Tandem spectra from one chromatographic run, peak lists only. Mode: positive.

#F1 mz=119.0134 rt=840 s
<x>92.0012 94.9453 99.0097 108.0087 112.9791 113.9491 113.9647 114.0149 114.9664 117.0124 119.0108</x>
<abundance>185 400 800 1000 261 400 354 723 277 277 400</abundance>

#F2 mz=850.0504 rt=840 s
<x>81.0338 110.9781 118.9309 245.9392 319.9527 431.9543 451.9566 543.9579 563.9711 565.9423 636.1370 642.6832 675.9758 735.7520 736.3412 766.2328 772.8992 807.8745 807.9993 809.0135 831.3964 850.0444</x>
<abundance>34 37 41 37 37 34 33 66 105 32 36 31 104 38 41 34 31 37 1000 160 34 432</abundance>

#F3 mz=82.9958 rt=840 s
<x>77.0193 77.8751 77.9979 79.0163</x>
<abundance>312 359 1000 94</abundance>

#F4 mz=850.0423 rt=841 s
<x>248.9194 319.9377 431.9473 523.9431 543.9748 563.9579 637.1291 644.2078 646.6376 655.9671 675.9850 695.9890 715.9560 717.2492 807.7185 807.9163 807.9991 809.0089 812.4032 850.0519</x>
<abundance>41 41 37 50 71 42 38 32 38 48 137 36 59 31 40 119 1000 287 34 384</abundance>

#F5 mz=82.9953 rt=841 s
<x>77.0262 77.9985 82.9944</x>
<abundance>246 1000 551</abundance>

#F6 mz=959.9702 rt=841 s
<x>187.1086 204.8897 407.0213 431.4335 490.3809 519.5980 537.5342 569.0476 582.5609 590.5484 613.5450 633.9617 658.4567 683.5137 686.8886 736.1655 761.1954 784.5349 789.9865 817.3260 825.9388 847.4672 881.5316 883.1226 910.4010 922.0031 957.9889 959.9713</x>
<abundance>91 97 94 91 91 73 82 133 88 76 109 82 94 85 79 97 100 76 115 112 124 82 82 91 85 185 367 1000</abundance>

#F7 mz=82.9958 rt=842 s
<x>77.9958 79.5181</x>
<abundance>1000 233</abundance>

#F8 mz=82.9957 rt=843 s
<x>77.9971 78.5160 79.0158 82.9973</x>
<abundance>1000 346 323 260</abundance>

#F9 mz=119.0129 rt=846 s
<x>79.0543 85.9443 99.0048 99.0753 106.0185 108.0115 111.9676 113.9417 113.9636 116.0520 117.0105</x>
<abundance>297 365 311 460 460 1000 297 311 513 203 649</abundance>

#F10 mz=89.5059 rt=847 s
<x>77.9979 82.9957 86.0058 87.0031</x>
<abundance>200 39 63 1000</abundance>

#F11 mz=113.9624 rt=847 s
<x>89.0001 89.9660 90.9469 99.0047 99.9584 100.0112 100.9399 102.9446 103.0096 104.0113 107.9710 108.0398 108.9582 113.9625</x>
<abundance>22 11 216 19 40 16 98 10 23 9 21 13 15 1000</abundance>

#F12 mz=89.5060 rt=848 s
<x>77.9981 86.0055 87.0030</x>
<abundance>186 102 1000</abundance>

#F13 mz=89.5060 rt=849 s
<x>77.9982 82.9956 86.0053 87.0034</x>
<abundance>137 85 58 1000</abundance>

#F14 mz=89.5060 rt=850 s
<x>77.9983 82.9945 86.0057 87.0033</x>
<abundance>208 58 128 1000</abundance>

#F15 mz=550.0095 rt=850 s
<x>74.9345 113.9601 115.9581 133.9680 525.9838 526.9911 527.4952 527.9984 529.0039 529.4896 536.9910 537.4939 537.9986 538.5011</x>
<abundance>34 50 324 79 33 1000 267 143 38 30 50 32 51 64</abundance>

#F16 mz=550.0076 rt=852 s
<x>95.0111 113.9628 115.9576 133.9683 431.9320 470.9853 508.9710 525.9974 526.4935 526.9923 527.4882 527.9903 528.4915 528.9861 529.4923 529.9882 531.4694 536.9934 538.0021 538.4948 538.9992 539.4973</x>
<abundance>76 41 147 91 34 57 45 62 53 1000 213 137 61 78 36 34 41 105 50 82 31 44</abundance>

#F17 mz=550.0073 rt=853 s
<x>95.0082 115.9586 116.9593 117.9522 133.9708 525.9949 526.5007 526.9930 527.4845 527.9901 528.4963 528.9841 529.4952 536.9991 538.4977 539.4883 540.4977</x>
<abundance>37 185 33 42 43 71 56 1000 145 101 41 42 41 37 78 50 41</abundance>

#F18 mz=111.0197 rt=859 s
<x>77.9980 78.9989 82.9956 87.0030 87.0713 88.0047 96.0090 97.0077 97.0281 98.9354 99.0129 100.0330 105.0124 106.0110 109.0163</x>
<abundance>401 48 50 1000 53 132 284 53 68 30 482 50 84 38 39</abundance>

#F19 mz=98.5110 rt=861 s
<x>87.0036 96.0096</x>
<abundance>1000 561</abundance>

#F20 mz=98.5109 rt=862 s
<x>77.9978 86.0053 87.0045 87.1158 90.0051 96.0088</x>
<abundance>429 266 1000 141 73 531</abundance>

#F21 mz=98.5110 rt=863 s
<x>87.0015 96.0086</x>
<abundance>923 1000</abundance>

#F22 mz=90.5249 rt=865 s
<x>77.9996 87.0034 88.0214</x>
<abundance>100 1000 201</abundance>

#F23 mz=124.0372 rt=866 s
<x>80.0496 88.0214 90.9439 108.9582 113.9650 114.9746 124.0381</x>
<abundance>55 51 27 36 120 34 1000</abundance>

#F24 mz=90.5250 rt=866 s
<x>79.0157 82.0149 83.9942 87.0033 88.0216</x>
<abundance>158 45 93 1000 155</abundance>

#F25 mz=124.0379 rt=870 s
<x>79.0536 80.0502 90.9466 99.9441 107.0708 109.0358 113.9461 113.9616 115.9389 117.0257 120.9228 124.0366</x>
<abundance>22 36 58 22 40 33 33 120 28 29 17 1000</abundance>

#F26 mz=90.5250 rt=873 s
<x>77.9981 79.0148 87.0043 88.0076 88.0225</x>
<abundance>87 161 1000 112 182</abundance>

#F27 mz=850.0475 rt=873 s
<x>175.9875 247.9319 256.9291 431.9515 543.9646 563.9601 583.9711 675.9777 676.9758 693.9869 808.0026 808.9960 809.9918 850.0432</x>
<abundance>38 64 33 43 75 50 33 155 44 53 1000 128 32 336</abundance>

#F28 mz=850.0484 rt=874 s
<x>451.9574 543.9642 563.9753 675.9672 807.8587 807.9973 809.0023 810.0108 850.0474</x>
<abundance>31 42 61 61 33 1000 151 48 318</abundance>

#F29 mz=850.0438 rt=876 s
<x>297.9416 451.9576 563.9677 655.9962 675.9734 807.9978 809.0019 850.0486</x>
<abundance>33 31 67 44 41 1000 102 335</abundance>

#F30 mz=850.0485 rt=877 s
<x>319.9364 808.0010 809.0005 850.0423</x>
<abundance>31 1000 135 514</abundance>

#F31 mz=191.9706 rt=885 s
<x>119.0131 119.9551 121.0328 126.9927 131.9312 132.9564 135.0438 139.9792 142.9524 144.9775 145.0987 146.0166 146.9977 149.0092 149.9607 150.9313 150.9688 151.0694 155.9785 159.0593 161.0628 170.9450 170.9730 173.9577 174.9619 174.9951 184.1009 191.9694</x>
<abundance>70 107 100 107 100 498 74 114 225 66 107 74 148 166 89 114 469 89 148 118 70 111 107 354 144 162 111 1000</abundance>

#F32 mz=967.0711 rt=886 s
<x>229.9253 279.9569 453.9358 495.9543 518.6174 543.9647 562.7238 565.9541 611.7773 622.8254 655.9775 661.9634 677.9863 680.2689 707.3575 750.5215 751.2803 789.9963 807.9952 821.8046 827.7040 899.3646 905.3732 921.9094 922.0054 923.0129 924.0212 962.9458</x>
<abundance>44 40 50 50 73 34 38 38 50 48 46 38 151 56 42 44 60 56 42 65 58 40 46 36 1000 240 48 46</abundance>

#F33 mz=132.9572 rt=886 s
<x>86.0957 87.0981 118.9849 121.9928 132.9574</x>
<abundance>1000 64 137 96 804</abundance>

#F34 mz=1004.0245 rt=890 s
<x>84.0803 408.6686 421.8524 489.9121 503.8497 514.3879 584.9301 606.1667 622.6866 643.1619 713.7162 773.2181 782.2561 786.8908 799.3405 837.8984 851.3584 859.5665 860.8646 867.1953 891.6512 922.0225 923.0086 943.9917 944.0942 945.0067 945.9560 952.7776</x>
<abundance>140 91 44 47 71 81 62 47 59 69 54 44 49 49 44 64 54 44 62 42 52 91 96 1000 49 207 71 74</abundance>

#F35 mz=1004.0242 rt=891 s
<x>83.0231 84.0822 389.0537 392.1219 610.5621 616.8911 644.6830 699.6220 715.5196 742.6497 787.7235 797.7394 806.2789 810.1741 811.6418 819.1509 820.1325 832.9882 837.7677 845.2089 855.6929 921.8846 922.0109 922.9443 943.8784 943.9888 944.9890 945.9867</x>
<abundance>100 302 83 126 37 80 86 37 110 66 53 70 90 113 100 116 60 56 56 150 53 63 56 60 80 1000 309 86</abundance>

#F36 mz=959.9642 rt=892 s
<x>117.0678 241.9039 291.9310 389.4509 413.9481 443.9774 540.6407 587.5312 601.9426 631.2364 711.9559 713.8920 713.9550 714.8997 723.7420 733.7123 737.6188 758.3300 759.2937 789.9772 825.4167 825.9766 846.7203 875.7239 941.0059 957.9905 958.0573 959.9659</x>
<abundance>34 26 26 38 28 31 38 40 34 35 35 32 46 34 31 46 32 50 37 31 37 57 31 43 63 323 31 1000</abundance>

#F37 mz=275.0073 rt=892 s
<x>115.0519 128.8299 132.9588 140.0027 142.9510 142.9990 150.0035 150.1094 155.9687 158.9314 169.0469 173.9580 173.9872 174.9714 191.9690 192.0258 204.0177 204.9693 207.9888 209.9792 210.9691 214.9885 219.9881 225.0264 232.9881 233.9818 234.9511 272.0140</x>
<abundance>72 133 349 112 147 119 108 65 255 72 101 457 219 115 1000 115 86 90 61 651 97 453 115 108 86 151 86 76</abundance>

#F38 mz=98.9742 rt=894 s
<x>86.5027 87.0013 96.5330 98.9744</x>
<abundance>55 41 50 1000</abundance>

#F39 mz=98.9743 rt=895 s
<x>86.4652 98.9740</x>
<abundance>42 1000</abundance>

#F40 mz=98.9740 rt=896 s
<x>87.0055 98.9740</x>
<abundance>114 1000</abundance>

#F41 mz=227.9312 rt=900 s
<x>83.0487 84.9601 98.9748 102.9716 116.9854 125.9842 131.0016 133.0865 134.9954 140.0015 143.9596 143.9957 144.9766 145.9535 151.1227 153.0060 158.0109 162.9907 166.9764 167.0118 167.9730 175.9938 185.9211 186.0330 187.9767 188.0619 204.0125 206.0320</x>
<abundance>38 248 1000 51 171 233 44 37 147 729 81 45 62 47 38 49 406 61 38 66 71 39 43 52 67 42 55 56</abundance>

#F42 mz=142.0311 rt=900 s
<x>84.9567 90.9425 91.0163 97.9670 98.9742 100.9396 102.0553 108.9584 109.0086 111.9502 115.9748 116.9833 117.9642 118.9425 126.9721 129.9655 132.9569 134.9982 137.0317 142.0322</x>
<abundance>113 52 56 163 1000 89 35 41 41 50 32 197 33 63 48 41 340 115 48 56</abundance>

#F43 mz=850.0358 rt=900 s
<x>154.9984 156.9756 175.9890 212.9118 227.9265 234.9611 245.9354 254.9684 299.9232 319.9340 337.9419 345.3875 382.3149 391.9424 431.9489 475.9369 523.9496 543.9612 563.9669 635.9683 655.9951 675.9869 676.9883 694.0105 727.7143 791.7402 807.9135 807.9979</x>
<abundance>70 58 101 111 66 64 76 70 72 80 122 64 70 80 200 64 124 227 322 62 97 433 66 97 62 60 74 1000</abundance>

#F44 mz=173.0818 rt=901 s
<x>90.9033 90.9508 100.9442 107.9483 111.9815 114.9280 116.9868 129.9965 130.9627 131.9483 132.0022 132.9605 133.9501 142.9557 143.9509 145.1142 148.9706 149.0046 149.9625 150.0153 150.9690 154.9310 155.9739 156.9799 159.9565 167.0127 171.0666 173.0794</x>
<abundance>247 412 234 113 241 103 124 168 161 254 103 1000 107 474 107 141 131 223 282 113 931 127 900 103 196 103 103 323</abundance>

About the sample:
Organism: Mus musculus
Instrument: Bruker impact HD (Q-TOF)
Preparation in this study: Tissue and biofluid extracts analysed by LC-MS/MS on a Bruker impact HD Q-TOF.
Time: embryonic day 17.5
Study: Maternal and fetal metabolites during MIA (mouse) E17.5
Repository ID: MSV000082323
